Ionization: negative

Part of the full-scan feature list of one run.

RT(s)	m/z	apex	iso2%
139	909.169	5.5e1	-
139	147.070	6.0e1	-
139	103.925	1.4e1	-
139	101.025	9.1e0	-
139	594.033	7.2e0	-
140	161.048	1.9e1	-
140	137.015	4.7e1	-
141	118.995	5.1e0	-
141	508.088	9.0e0	-
142	134.993	1.0e1	-
143	102.951	1.8e1	-
143	178.985	8.1e0	-
143	116.933	2.0e1	-
144	160.898	9.1e0	-
144	180.071	4.0e1	-
144	368.979	1.9e1	-
145	119.052	3.5e1	-
145	283.056	1.5e1	-
145	246.041	1.8e1	-
146	191.038	3.5e1	-
146	183.016	1.9e1	-
146	103.058	9.1e0	-
147	357.090	5.4e1	-
147	161.053	1.6e1	-
147	565.052	1.4e1	-
147	101.029	1.8e1	-
148	401.997	5.7e1	-
150	146.942	7.1e0	-
151	134.990	1.2e1	-
152	125.028	8.7e0	-
152	159.896	6.1e0	-
152	432.008	4.6e1	-
153	116.930	2.4e1	-
153	161.045	1.0e1	-
153	103.056	2.0e1	-
154	147.049	4.8e1	-
154	122.030	2.5e1	-
155	464.050	6.1e1	-
155	478.048	3.6e1	-
155	465.051	3.5e1	-
156	134.997	1.0e1	-
156	577.963	6.1e0	-
156	495.044	1.3e1	-
157	103.927	1.1e1	-
158	114.061	2.3e1	-
158	162.987	1.1e1	-
158	158.894	6.1e0	-
159	167.040	2.6e1	-
160	620.029	7.1e0	-
161	103.922	8.1e0	-
162	461.135	2.8e1	-
162	118.997	5.9e0	-
163	116.932	2.0e1	-
163	206.984	1.1e1	-
164	727.199	4.7e1	-
164	178.990	1.0e1	-
164	134.994	9.4e0	-
164	380.163	3.3e1	-
164	162.989	1.0e1	-
165	137.013	4.9e1	-
165	118.997	5.9e0	-
166	241.075	1.7e1	-
166	112.988	6.1e0	-
166	114.062	5.1e0	-
166	195.974	1.1e1	-
167	145.928	7.1e0	-
169	134.994	1.0e1	-
169	406.026	1.3e1	-
169	610.073	5.1e0	-
170	383.955	3.5e1	-
172	198.049	1.3e1	-
172	103.921	9.1e0	-
172	178.989	8.1e0	-
173	620.028	1.1e1	-
173	116.933	2.2e1	-
173	446.084	1.8e1	-
173	527.223	8.1e0	-
174	206.977	1.4e1	-
174	145.935	6.9e0	-
175	547.173	2.4e1	-
175	675.095	1.0e1	-
175	600.087	2.5e1	-
176	152.901	1.6e1	-
176	358.038	2.5e1	-
176	103.925	1.1e1	-
177	162.983	1.1e1	-
177	159.902	9.1e0	-
177	146.948	1.7e1	-
177	174.879	7.1e0	-
178	1091.287	6.1e0	-
178	1013.232	2.0e1	-
178	535.141	5.9e0	-
179	162.900	9.1e0	-
179	183.022	1.3e1	-
179	175.983	8.9e0	-
180	117.938	9.6e0	-
181	116.930	2.3e1	-
182	405.152	1.7e1	-
182	429.148	4.2e1	-
183	358.032	2.3e1	-
183	183.017	1.5e1	-
183	457.141	9.1e0	-
183	410.058	6.1e0	-
185	103.922	1.2e1	-
185	134.991	1.2e1	-
185	190.932	6.1e0	-
185	162.991	1.8e1	-
185	193.052	7.1e0	-
186	408.048	4.9e1	-
186	102.952	2.7e1	-
187	178.986	1.3e1	-
188	206.977	1.9e1	-
188	385.116	1.6e1	-
188	306.084	1.3e1	-
189	393.103	5.0e1	-
189	378.067	2.7e1	-
190	358.038	2.2e1	-
190	620.019	6.1e0	-
191	609.104	1.9e1	-
191	145.940	7.1e0	-
192	103.927	1.0e1	-
192	115.929	7.1e0	-
192	455.925	1.4e1	-
193	153.022	5.1e1	-
193	152.015	3.9e1	-
193	108.024	2.4e1	-
193	109.033	1.3e1	-
193	384.988	4.4e1	-
193	161.087	4.4e1	-
193	178.852	5.1e0	-
194	135.049	2.9e1	-
194	358.032	2.5e1	-
195	178.984	9.6e0	-
195	430.142	8.1e0	-
196	162.898	8.1e0	-
196	112.988	8.1e0	-
196	475.152	4.9e1	-
196	152.896	8.0e0	-
197	162.996	1.2e1	-
197	174.886	8.1e0	-
198	388.076	4.3e1	-
198	767.157	2.5e1	-
198	785.136	1.5e1	-
198	811.218	1.2e1	-
198	145.936	7.1e0	-
198	161.901	7.1e0	-
199	766.147	2.9e1	-
199	183.021	1.7e1	-
199	206.978	1.4e1	-
199	654.152	1.2e1	-
200	784.163	6.0e1	-
200	178.982	9.1e0	-
200	611.161	1.2e1	-
200	103.924	1.0e1	-
201	784.150	6.0e1	-
201	146.939	1.0e1	-
202	380.051	3.7e1	-
203	137.013	5.1e1	-
203	642.998	6.3e1	-
204	358.037	1.8e1	-
204	545.031	6.1e1	-
204	963.149	4.1e1	-
204	1094.077	2.6e1	-
205	1047.016	5.7e1	-
205	152.901	4.2e1	-
205	1092.072	3.9e1	-
205	499.980	3.7e1	-
205	489.034	3.7e1	-
205	485.029	2.8e1	-
205	696.922	2.2e1	-
205	332.020	1.8e1	-
205	1098.937	1.3e1	-
205	284.895	1.1e1	-
206	449.276	5.5e1	-
206	248.856	5.4e1	-
206	461.044	3.8e1	-
206	462.048	2.6e1	-
206	469.039	2.2e1	-
206	452.615	1.3e1	-
206	541.979	4.4e1	-
206	499.970	4.1e1	-
206	543.985	3.3e1	-
206	306.993	1.7e1	-
207	208.041	3.7e1	-
209	581.187	8.1e0	-
209	159.896	7.1e0	-
210	482.060	1.8e1	-
210	118.996	9.1e0	-
210	551.185	2.6e1	-
210	445.037	2.3e1	-
210	134.993	1.0e1	-
210	161.050	8.1e0	-
211	267.091	4.1e1	-
211	989.362	1.7e1	-
211	102.953	1.8e1	-
211	178.982	9.1e0	-
212	390.078	4.6e1	-
212	493.098	4.4e1	-
212	430.139	1.3e1	-
212	103.924	1.3e1	-
212	145.940	1.2e1	-
212	430.150	9.9e0	-
213	626.148	1.2e1	-
214	680.207	7.1e0	-
215	323.142	5.3e1	-
215	293.124	1.7e1	-
215	456.096	1.9e1	-
215	452.060	7.1e0	-
216	449.208	2.1e1	-
216	1376.985	5.1e0	-
216	174.880	7.1e0	-
216	903.259	7.1e0	-
217	609.158	4.9e1	-
217	901.278	4.3e1	-
217	206.982	1.4e1	-
218	494.098	7.1e0	-
219	102.952	2.1e1	-
219	463.045	1.3e1	-
219	160.893	6.1e0	-
220	134.988	1.1e1	-
220	173.877	7.1e0	-
221	502.049	6.1e1	-
221	446.097	2.2e1	-
222	190.056	1.7e1	-
222	265.066	1.2e1	-
222	804.228	7.1e0	-
223	137.013	4.9e1	-
223	403.205	1.3e1	-
223	450.051	1.0e1	-
223	118.999	8.0e0	-
224	555.046	1.4e1	-
224	1134.327	4.8e1	-
224	824.133	3.4e1	-
224	740.515	3.2e1	-
224	1091.353	1.1e1	-
225	501.135	4.6e1	-
225	593.160	4.1e1	-
225	870.137	3.8e1	-
225	890.108	2.5e1	-
225	1153.303	1.7e1	-
225	880.138	8.1e0	-
225	763.185	3.3e1	-
225	1479.450	2.6e1	-
225	827.166	1.6e1	-
225	509.094	1.5e1	-
226	161.048	1.8e1	-
226	103.925	1.1e1	-
226	784.155	2.8e1	-
228	178.984	1.3e1	-
228	365.151	3.5e1	-
229	285.128	1.5e1	-
229	448.053	1.1e1	-
229	812.313	3.6e1	-
230	277.080	3.0e1	-
230	920.124	1.6e1	-
230	528.039	6.2e1	-
230	1181.328	5.7e1	-
230	367.110	5.4e1	-
230	600.086	4.2e1	-
230	113.028	2.1e1	-
230	896.109	2.0e1	-
230	972.080	1.6e1	-
230	975.347	1.4e1	-
230	843.188	1.2e1	-
231	453.107	4.5e1	-
231	237.083	4.0e1	-
231	232.043	3.5e1	-
231	969.101	2.7e1	-
231	820.162	2.5e1	-
231	305.976	2.4e1	-
231	474.096	2.3e1	-
231	621.166	1.1e1	-
231	536.009	3.7e1	-
231	193.057	2.1e1	-
231	327.113	1.3e1	-
231	895.101	8.1e0	-
232	162.990	1.5e1	-
232	509.980	3.3e1	-
233	581.191	5.9e1	-
233	716.130	4.6e1	-
233	701.243	1.7e1	-
235	498.095	5.0e1	-
235	549.094	4.9e1	-
235	183.018	1.5e1	-
235	512.062	2.6e1	-
235	773.209	7.0e0	-
236	532.999	3.1e1	-
236	977.124	6.4e1	-
236	1000.205	6.1e1	-
236	475.060	5.3e1	-
236	993.102	3.8e1	-
236	305.077	3.5e1	-
236	499.057	3.3e1	-
236	115.927	1.6e1	-
236	939.338	1.0e1	-
237	552.199	2.9e1	-
238	162.902	1.0e1	-
238	137.012	4.7e1	-
238	770.223	1.7e1	-
239	739.213	6.0e1	-
239	265.076	5.6e1	-
239	295.083	2.3e1	-
239	593.166	2.2e1	-
240	874.157	4.3e1	-
240	164.052	4.3e1	-
240	1196.282	3.2e1	-
240	474.011	2.8e1	-
240	793.189	2.5e1	-
240	734.160	4.7e1	-
240	428.013	3.4e1	-
240	439.036	3.4e1	-
240	1255.359	3.2e1	-
240	121.034	3.0e1	-
241	209.053	3.9e1	-
241	191.039	2.6e1	-
241	115.918	8.1e0	-
241	421.168	4.1e1	-
242	352.110	6.5e1	-
242	486.115	5.3e1	-
242	842.327	4.5e1	-
242	161.050	4.4e1	-
242	798.342	4.1e1	-
242	205.125	2.6e1	-
242	153.097	5.2e1	-
242	600.060	9.1e0	-
243	193.054	4.5e1	-
243	975.394	4.4e1	-
243	973.372	1.3e1	-
243	1008.370	1.1e1	-
243	371.092	3.5e1	-
243	925.342	2.1e1	-
244	505.176	2.6e1	-
244	134.994	1.0e1	-
245	460.141	2.8e1	-
245	747.247	2.2e1	-
245	587.244	8.1e0	-
245	519.187	6.2e1	-
246	735.169	1.4e1	-
246	809.115	1.2e1	-
246	117.934	9.1e0	-
247	1274.365	1.8e1	-
247	103.920	1.6e1	-
247	118.998	9.9e0	-
247	447.054	1.7e1	-
247	492.097	1.6e1	-
247	749.141	1.2e1	-
247	758.227	1.1e1	-
248	521.206	3.1e1	-
248	102.953	2.1e1	-
248	174.879	7.1e0	-
248	585.210	1.0e1	-
249	223.072	1.8e1	-
249	960.378	1.8e1	-
249	552.181	1.3e1	-
249	115.926	1.2e1	-
249	1374.381	1.1e1	-
250	674.627	2.0e1	-
250	576.147	2.0e1	-
250	492.112	1.1e1	-
250	657.174	5.3e1	-
250	567.145	3.8e1	-
250	675.137	2.5e1	-
250	205.057	1.3e1	-
250	573.089	1.2e1	-
250	683.616	9.5e0	-
251	1359.363	6.2e1	-
251	667.194	2.4e1	-
251	468.013	2.0e1	-
251	566.139	9.1e0	-
251	117.928	6.2e0	-
252	1371.362	1.6e1	-
252	207.034	1.6e1	-
252	115.009	1.4e1	-
252	779.281	1.1e1	-
252	229.028	6.1e0	-
253	351.153	3.1e1	-
253	769.220	3.0e1	-
253	739.214	1.9e1	-
253	447.069	1.4e1	-
253	770.207	1.1e1	-
253	551.181	5.8e1	-
253	163.045	1.4e1	-
253	164.050	1.3e1	-
254	162.987	1.2e1	-
254	115.924	1.1e1	-
254	1075.421	1.8e1	-
254	103.925	1.0e1	-
255	134.990	9.1e0	-
255	137.011	4.5e1	-
255	777.258	3.1e1	-
256	662.211	3.2e1	-
256	681.143	1.9e1	-
256	791.991	1.3e1	-
256	206.978	1.2e1	-
256	162.896	5.1e0	-
256	646.074	5.8e1	-
256	389.128	3.2e1	-
256	422.030	1.5e1	-
256	595.604	1.5e1	-
257	383.105	1.0e1	-
